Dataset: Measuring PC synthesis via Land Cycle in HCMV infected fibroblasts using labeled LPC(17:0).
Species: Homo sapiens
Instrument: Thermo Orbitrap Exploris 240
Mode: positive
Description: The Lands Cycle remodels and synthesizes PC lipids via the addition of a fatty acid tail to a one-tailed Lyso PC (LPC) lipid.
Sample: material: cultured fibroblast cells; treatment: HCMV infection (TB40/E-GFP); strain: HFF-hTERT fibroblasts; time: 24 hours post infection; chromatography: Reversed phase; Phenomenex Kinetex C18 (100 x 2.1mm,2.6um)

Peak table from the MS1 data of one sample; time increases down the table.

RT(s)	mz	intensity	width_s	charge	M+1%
681	868.7376	3.2e5	5	1	60
682	575.5760	2.9e5	6	1	47
682	592.6025	2.8e5	8	1	45
682	597.5579	1.2e5	6	1	48
682	676.6960	7.5e4	9	1	53
682	873.6930	7.2e4	5	1	85
682	546.3596	7.1e4	32	-	-
682	490.3891	5.8e4	26	-	-
683	864.8003	4.1e5	7	1	51
683	952.8315	2.8e5	12	1	62
683	836.7689	2.3e5	8	1	62
683	815.6517	1.6e5	6	1	57
683	875.7085	3.7e5	7	1	65
683	630.6181	9.9e4	7	-	-
683	891.6827	7.0e4	7	1	83
684	918.7528	1.4e5	7	1	57
684	940.8300	1.3e5	15	-	-
684	1002.8473	1.1e5	5	1	64
684	912.8001	7.8e4	11	-	-
685	559.5422	6.3e4	9	-	-
686	832.7378	5.4e5	9	1	64
686	928.8312	2.3e5	9	1	65
686	837.6929	1.6e5	7	1	54
687	866.8161	5.8e5	9	1	64
687	209.1171	4.9e5	11	-	-
687	844.7375	4.0e5	9	1	60
687	916.8313	3.9e5	13	1	59
687	787.6776	2.7e5	8	1	48
687	849.6928	1.1e5	10	1	77
687	824.7693	8.6e4	12	-	-
687	803.6515	7.1e4	9	-	-
687	915.6818	6.9e4	6	-	-
687	914.8158	6.7e4	10	-	-
687	618.6181	6.4e4	8	-	-
687	660.3527	6.0e4	41	-	-
687	978.8471	6.0e5	7	-	-
687	968.7689	5.4e5	4	1	60
687	938.8155	5.2e5	10	1	64
687	917.6979	4.8e5	7	1	65
687	1052.8631	2.1e5	4	1	59
687	900.7117	1.6e5	7	-	-
687	973.7240	9.5e4	4	-	-
687	492.4258	8.3e4	37	-	-
687	574.3162	6.5e4	17	-	-
687	601.5916	6.0e4	6	-	-
687	969.7117	5.8e4	8	-	-
688	923.7794	2.6e5	9	1	71
689	610.4098	7.6e4	42	-	-
689	625.2363	6.7e4	16	-	-
690	1212.3391	1.5e5	3	1	55
690	1213.8375	1.4e5	4	-	-
690	969.8586	6.1e4	12	-	-
690	431.2427	6.0e4	33	-	-
691	709.5314	3.9e5	4	1	48
691	758.6802	3.5e5	4	1	43
691	730.6490	2.7e5	4	1	51
691	862.7843	2.6e5	7	1	64
691	925.8394	1.3e5	7	-	-
691	924.8362	1.2e5	9	-	-
691	549.4875	8.1e4	7	-	-
691	715.6130	8.1e4	3	-	-
691	744.6648	7.0e4	4	-	-
691	671.5758	6.9e4	3	-	-
691	946.8177	6.8e4	3	-	-
691	745.6681	6.7e4	3	-	-
691	1025.9573	6.2e4	7	1	70
692	1499.4101	5.2e5	4	1	111
692	1498.4097	3.4e5	4	-	-
692	841.6668	1.8e5	7	1	53
692	1028.8628	1.1e5	6	1	67
692	994.7845	4.4e5	5	1	71
692	944.7689	2.1e5	5	1	79
692	1078.8788	1.7e5	6	1	87
692	467.2210	8.9e4	19	-	-
692	999.7397	7.2e4	6	-	-
692	503.3560	7.0e4	88	-	-
692	766.5801	5.8e4	16	-	-
693	563.5759	6.4e5	5	1	52
693	580.6025	3.5e5	9	1	45
693	585.5578	2.9e5	9	1	41
694	631.5421	2.4e5	5	1	45
694	664.6962	1.4e5	4	1	41
694	710.6806	8.6e4	5	-	-
695	1004.8629	3.9e5	7	1	81
695	925.7239	2.1e5	7	1	64
695	680.6335	1.3e5	3	-	-
695	888.8002	1.0e5	15	-	-
695	787.6037	6.7e4	18	-	-
695	990.8473	6.3e4	8	1	80
695	442.2951	5.8e4	86	-	-
696	813.6934	5.2e5	8	1	63
696	638.5866	4.0e5	5	1	47
696	851.7086	3.6e5	16	1	61
696	1054.8785	2.3e5	7	1	104
696	850.7843	2.0e5	9	1	56
696	659.5161	2.0e5	4	1	46
696	858.7530	1.7e5	16	1	52
696	708.6648	1.5e5	5	1	49
696	829.6672	1.2e5	8	1	52
696	882.7531	9.4e4	5	-	-
696	724.5270	7.7e4	8	-	-
697	611.5733	3.1e5	5	1	38
697	748.6958	2.9e5	8	-	-
697	664.6023	2.8e5	9	1	51
697	975.7398	1.6e5	6	1	75
697	690.7117	1.3e5	6	1	67
697	685.5315	7.5e4	8	-	-
697	669.5577	2.9e5	9	-	-
698	867.6824	8.2e4	15	1	82
698	1132.8628	6.2e4	6	-	-
698	472.2175	5.7e4	54	-	-
699	1249.3493	9.2e4	3	1	123
699	841.7147	7.4e4	8	-	-
699	889.8036	7.4e4	13	-	-
699	1020.8002	7.1e4	5	-	-
699	502.2927	6.8e4	7	-	-
700	908.7685	2.3e5	6	1	54
700	929.8345	1.7e5	7	-	-
700	1250.8492	1.0e5	3	-	-
700	429.1455	8.4e4	88	-	-
701	801.6934	5.7e5	5	1	48
701	914.8156	4.5e5	7	1	61
701	893.6978	3.9e5	7	1	60
701	866.8160	2.8e5	6	1	68
701	838.7844	2.2e5	7	1	52
701	749.6993	1.5e5	9	-	-
701	1001.7555	1.4e5	5	1	57
701	817.6672	1.4e5	5	-	-
701	993.8659	1.2e5	5	-	-
701	855.6824	8.2e4	8	1	69
701	853.8036	7.9e4	7	-	-
701	615.6068	7.2e4	7	-	-
701	750.5426	6.8e4	6	-	-
701	633.6369	6.6e4	3	-	-
701	886.7828	5.7e4	6	-	-
701	946.7845	6.1e5	7	1	61
701	996.8001	5.8e5	7	1	66
701	1030.8782	2.1e5	9	1	89
701	1080.8945	1.8e5	6	1	81
701	702.6179	1.8e5	3	1	58
701	670.5612	1.7e5	9	-	-
701	951.7399	1.3e5	7	1	71
701	945.7117	7.3e4	4	-	-
701	1016.8630	5.8e4	7	-	-
702	839.7084	4.1e5	10	1	55
702	698.6803	3.3e5	6	1	71
702	614.5866	2.1e5	5	1	41
702	1216.0945	1.9e5	4	1	93
702	635.5161	1.3e5	3	-	-
702	906.2577	7.7e4	16	-	-
702	503.4135	5.8e4	5	-	-
703	697.5910	4.8e5	4	1	50
703	1316.1274	4.7e5	3	1	98
703	594.6180	3.0e5	10	1	46
703	876.7997	2.3e5	8	1	50
703	884.7687	1.6e5	7	-	-
703	578.5949	1.5e5	5	-	-
703	1311.1715	1.4e5	3	1	65
703	777.5314	1.3e5	3	-	-
703	1104.8943	1.2e5	4	1	102
703	900.8357	1.1e5	7	-	-
703	409.1621	9.0e4	85	-	-
703	258.2701	8.4e4	62	-	-
703	646.4734	6.5e4	4	-	-
703	769.6731	6.4e4	39	-	-
703	532.4478	5.7e4	25	-	-
704	1416.1579	5.7e5	3	1	102
704	770.6798	5.2e5	5	1	56
704	1411.2027	5.2e5	3	1	107
704	796.6957	4.7e5	5	1	62
704	728.6333	3.3e5	3	1	41
704	787.5603	2.0e5	5	1	52
704	1109.8498	1.9e5	4	1	42
704	770.6433	1.4e5	4	-	-
704	885.7717	1.4e5	7	-	-
704	964.7374	1.2e5	14	1	89
704	536.1653	1.0e5	29	-	-
704	494.4113	9.8e4	35	-	-
704	804.5504	9.7e4	3	-	-
704	527.3195	9.5e4	15	-	-
704	462.2657	8.3e4	20	-	-
705	209.1172	5.1e5	20	-	-
705	700.2521	8.4e4	12	-	-
705	415.2114	7.1e4	21	-	-
705	299.0616	5.9e4	30	-	-
706	620.6336	1.8e5	10	1	50
706	467.2620	9.1e4	60	-	-
706	490.3162	7.0e4	4	-	-
706	1525.2982	6.7e4	4	-	-
706	282.2790	6.3e4	7	-	-
706	702.3995	5.9e4	57	-	-
706	892.8314	6.2e5	8	-	-
706	940.8316	6.1e5	7	1	74
706	919.7136	4.6e5	7	1	73
706	864.8002	4.0e5	7	1	52
706	926.7984	2.5e5	7	-	-
706	934.7843	1.6e5	7	1	75
706	1342.1430	1.5e5	3	1	100
706	844.6856	1.2e5	7	-	-
706	454.3737	1.1e5	27	-	-
706	1018.8787	9.0e4	7	-	-
706	971.7274	8.2e4	6	1	92
706	685.4348	6.2e4	8	-	-
707	1572.4284	3.0e5	4	1	126
707	865.7241	1.2e5	13	1	71
707	599.5735	1.0e5	9	-	-
707	948.8341	8.1e4	7	-	-
707	514.3948	7.0e4	32	-	-
708	577.5915	3.9e5	10	-	-
708	926.8516	3.5e5	7	1	93
708	1035.8339	9.1e4	4	-	-
708	952.8313	6.9e4	7	-	-
708	722.6802	6.7e4	4	-	-
708	277.1797	5.8e4	57	-	-
709	661.5316	4.7e5	6	1	50
709	710.6803	4.3e5	5	1	66
709	682.6491	3.7e5	4	1	51
709	893.8344	3.4e5	8	-	-
709	843.6822	2.1e5	8	-	-
709	1022.8159	1.5e5	6	1	63
709	1027.9728	1.4e5	8	-	-
709	696.6646	1.3e5	4	-	-
709	1451.2813	1.1e5	4	-	-
709	1036.8378	1.1e5	3	-	-
709	601.5222	9.5e4	39	-	-
709	1285.1046	7.9e4	3	-	-
709	417.1438	6.2e4	7	-	-
710	860.7686	5.6e5	13	1	60
710	1318.1424	3.2e5	3	1	92
710	760.6958	3.1e5	6	1	50
710	732.6647	3.0e5	5	1	53
710	910.7843	2.1e5	18	1	56
710	1314.1910	2.0e5	3	-	-
710	1313.1874	1.5e5	3	-	-
710	909.8561	1.5e5	6	-	-
710	1287.8579	1.2e5	4	-	-
710	380.3523	9.8e4	41	-	-
710	549.4876	7.2e4	9	-	-
710	467.1651	7.1e4	16	-	-
710	725.3654	6.5e4	38	-	-
710	470.3687	5.7e4	13	-	-
711	711.5470	3.6e5	5	1	39
711	603.6071	1.6e5	5	-	-
713	996.8002	3.1e5	5	1	84
713	869.6980	3.1e5	7	1	68
713	815.7092	2.9e5	10	1	52
713	992.8627	2.9e5	6	1	69
713	943.7139	2.5e5	4	1	70
713	964.8312	2.3e5	6	1	61
713	1004.8629	8.0e4	8	-	-
714	890.8156	4.9e5	9	1	57
714	728.6336	1.1e5	5	1	48
714	852.7998	1.0e5	20	-	-
715	743.6441	5.8e5	4	1	55
715	772.6956	3.3e5	5	1	57
715	699.6066	2.5e5	4	1	47
715	1416.2376	2.1e5	3	-	-
715	730.6491	1.3e5	4	-	-
715	734.6758	8.2e4	9	-	-
715	514.3949	7.8e4	20	-	-
715	435.3216	7.5e4	38	-	-
715	573.4399	7.2e4	22	-	-
715	431.2427	6.1e4	20	-	-
715	697.5890	3.7e5	5	1	50
715	692.6339	3.5e5	4	1	47
715	798.7114	3.5e5	5	1	59
715	776.7274	2.8e5	6	1	61
715	1370.1737	2.5e5	4	1	109
715	1420.1900	2.0e5	3	1	123
715	789.5758	1.6e5	4	-	-
715	740.5640	9.2e4	3	-	-
715	243.2107	8.3e4	6	-	-
715	521.3665	7.6e4	66	-	-
715	617.4659	6.8e4	25	-	-
715	1112.8685	6.4e4	4	-	-
716	708.6647	4.0e5	5	-	-
716	678.6176	3.7e5	5	1	53
716	1365.2181	1.5e5	3	1	102
716	722.6801	1.4e5	4	-	-
716	393.2910	1.0e5	94	-	-
716	1332.1583	8.0e4	4	-	-
716	312.3259	8.0e4	29	-	-
716	503.4135	7.8e4	13	-	-
716	751.5608	7.5e4	25	-	-
716	467.2211	7.0e4	24	-	-
717	736.6960	5.9e5	5	1	51
717	687.5470	5.1e5	6	1	45
717	762.7113	4.2e5	4	1	60
717	1320.1585	3.4e5	5	1	97
717	709.6680	3.0e5	5	-	-
717	683.5730	2.7e5	5	1	51
717	1315.2027	2.6e5	4	1	92
717	748.6956	2.0e5	6	1	59
717	693.6274	1.5e5	3	-	-
717	649.5912	1.4e5	4	-	-
717	739.5599	9.5e4	5	-	-
717	575.5030	8.5e4	12	-	-
717	451.3611	7.8e4	17	-	-
717	720.4101	6.7e4	17	-	-
718	633.5576	6.2e5	5	1	54
718	972.8001	6.1e5	16	1	63
718	1018.8783	2.5e5	5	1	70
718	1282.1421	1.8e5	5	1	76
718	969.7294	1.8e5	6	1	56
718	712.6959	1.7e5	6	-	-
718	990.8471	1.5e5	7	1	73
718	628.6021	1.2e5	6	-	-
718	977.7557	1.1e5	17	1	91
718	1324.3681	1.1e5	3	2	110
718	961.8035	6.8e4	11	-	-
718	786.5998	6.6e4	16	-	-
719	1056.8941	2.4e5	10	1	78
719	577.5188	8.5e4	9	-	-
719	947.7276	8.3e4	7	-	-
719	1048.8313	7.8e4	14	-	-
719	665.4599	7.1e4	20	-	-
720	841.7242	5.6e5	7	1	71
720	895.7137	4.7e5	7	1	65
720	857.6981	1.2e5	8	-	-
720	441.2978	6.9e4	12	-	-
721	998.8157	5.5e5	9	1	59
721	1003.7712	1.2e5	6	1	58
722	994.8784	3.5e5	7	1	66
722	886.7842	2.5e5	17	1	74
722	1646.4471	2.3e5	4	1	161
722	1082.9106	2.3e5	7	1	69
722	966.8474	2.2e5	7	1	68
722	878.8154	1.9e5	9	-	-
722	945.7295	1.8e5	6	1	58
722	613.5889	1.6e5	6	1	59
722	676.5517	8.6e4	10	-	-
722	1309.1620	6.7e4	3	-	-
722	399.3662	6.6e4	39	-	-
722	493.2583	6.3e4	12	-	-
723	591.6072	6.4e5	5	1	47
723	608.6338	4.3e5	4	1	41
723	634.6493	2.2e5	7	1	53
723	758.6799	2.1e5	4	-	-
723	986.8160	2.0e5	6	1	68
723	786.7117	1.5e5	5	-	-
723	724.6961	1.0e5	3	-	-
723	891.7395	8.4e4	12	-	-
723	601.4860	5.7e4	5	-	-
724	696.6647	1.2e5	5	-	-
724	1045.8976	7.8e4	7	-	-
724	396.3320	7.2e4	52	-	-
724	769.6731	6.8e4	35	-	-
724	921.7292	5.3e5	8	1	67
724	936.7999	2.7e5	8	1	78
724	799.7145	9.1e4	9	-	-
724	883.7135	8.6e4	11	1	53
724	286.3014	8.5e4	29	-	-
724	625.2359	8.3e4	18	-	-
724	949.8885	6.8e4	3	-	-
724	607.4331	5.7e4	6	-	-
725	955.7715	4.1e5	8	1	78
725	912.7999	2.6e5	11	-	-
725	763.5780	2.5e5	5	-	-
725	1020.8940	2.4e5	8	1	88
725	617.6227	2.1e5	7	1	42
725	812.7273	1.9e5	4	1	76
725	784.6953	1.9e5	3	1	36
725	992.8629	1.3e5	7	1	55
725	973.7432	1.0e5	7	1	67
725	769.6597	6.6e4	3	-	-
725	610.4100	5.8e4	9	-	-
726	867.7398	3.9e5	8	1	62
726	1024.8313	1.5e5	11	1	93
726	812.5403	6.6e4	10	-	-
726	917.7552	6.6e4	9	-	-
727	894.8472	5.9e5	5	1	57
727	517.4466	1.3e5	367	-	-
727	1044.8939	9.1e4	16	-	-
727	971.7448	8.7e4	7	1	77
727	1361.8765	8.5e4	4	-	-
727	979.8510	7.7e4	7	-	-
727	415.2115	6.2e4	7	-	-
728	866.8156	3.4e5	5	1	57
728	1058.9098	3.2e5	11	1	94
728	845.6981	1.8e5	5	1	51
728	979.7712	1.7e5	11	1	68
728	880.8312	1.6e5	6	1	59
728	648.5249	8.6e4	14	-	-
728	718.5304	7.7e4	10	-	-
728	1360.3780	7.7e4	4	-	-
728	442.2951	6.0e4	19	-	-
729	306.2766	1.3e5	25	-	-
729	730.6491	8.5e4	8	-	-
729	503.3559	8.0e4	26	-	-
729	497.3816	8.0e4	96	-	-
729	569.3663	7.7e4	31	-	-
729	710.6803	7.0e4	7	-	-
729	725.3654	6.2e4	9	-	-
729	913.8033	2.1e5	11	1	33
729	1005.7858	8.1e4	8	-	-
730	748.6957	1.7e5	5	1	50
730	1047.9135	6.4e4	7	-	-
731	713.5627	4.8e5	8	1	57
731	764.7280	2.4e5	4	1	51
731	675.6065	2.4e5	5	-	-
